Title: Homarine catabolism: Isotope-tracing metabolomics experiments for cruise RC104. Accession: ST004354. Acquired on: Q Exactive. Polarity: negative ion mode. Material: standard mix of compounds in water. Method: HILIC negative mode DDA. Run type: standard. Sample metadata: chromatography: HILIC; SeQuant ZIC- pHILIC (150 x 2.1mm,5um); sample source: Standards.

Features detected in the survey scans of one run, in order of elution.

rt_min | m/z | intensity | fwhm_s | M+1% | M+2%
11.44 | 172.062 | 2.2e4 | 9 | - | -
11.44 | 184.007 | 1.5e4 | 55 | - | -
11.44 | 168.948 | 1.3e4 | 18 | - | -
11.44 | 120.019 | 1.3e4 | 11 | - | -
11.44 | 164.997 | 1.1e4 | 13 | - | -
11.46 | 211.280 | 5.5e4 | 24 | - | -
11.46 | 157.061 | 2.8e4 | 9 | - | -
11.46 | 173.046 | 1.8e4 | 10 | - | -
11.46 | 208.987 | 1.7e4 | 14 | - | -
11.46 | 139.050 | 1.6e4 | 14 | - | -
11.46 | 193.972 | 1.5e4 | 37 | - | -
11.46 | 69.008 | 1.1e4 | 18 | - | -
11.48 | 133.051 | 4.9e4 | 17 | - | -
11.48 | 87.019 | 1.6e4 | 67 | - | -
11.50 | 92.966 | 1.7e4 | 24 | - | -
11.50 | 227.201 | 1.4e4 | 10 | - | -
11.50 | 157.000 | 1.3e4 | 18 | - | -
11.50 | 190.073 | 1.1e4 | 15 | - | -
11.50 | 129.055 | 1.1e4 | 21 | - | -
11.55 | 61.026 | 1.7e4 | 76 | - | -
11.55 | 257.000 | 1.2e4 | 13 | - | -
11.55 | 61.004 | 1.2e4 | 16 | - | -
11.57 | 298.903 | 2.2e4 | 46 | - | -
11.57 | 217.033 | 1.6e4 | 22 | - | -
11.57 | 235.953 | 1.6e4 | 42 | - | -
11.59 | 220.916 | 1.9e4 | 27 | - | -
11.59 | 254.912 | 1.6e4 | 18 | - | -
11.61 | 274.922 | 1.6e4 | 60 | - | -
11.61 | 239.140 | 1.5e4 | 30 | - | -
11.64 | 121.028 | 3.8e4 | 24 | - | -
11.64 | 235.030 | 2.8e4 | 19 | - | -
11.64 | 241.923 | 1.8e4 | 22 | - | -
11.64 | 203.928 | 1.7e4 | 40 | - | -
11.64 | 264.943 | 1.7e4 | 50 | - | -
11.64 | 257.013 | 1.2e4 | 18 | - | -
11.64 | 251.008 | 1.2e4 | 16 | - | -
11.64 | 61.036 | 1.2e4 | 13 | - | -
11.65 | 95.975 | 4.4e4 | 23 | - | -
11.65 | 211.280 | 4.4e4 | 29 | - | -
11.65 | 198.023 | 1.2e4 | 10 | - | -
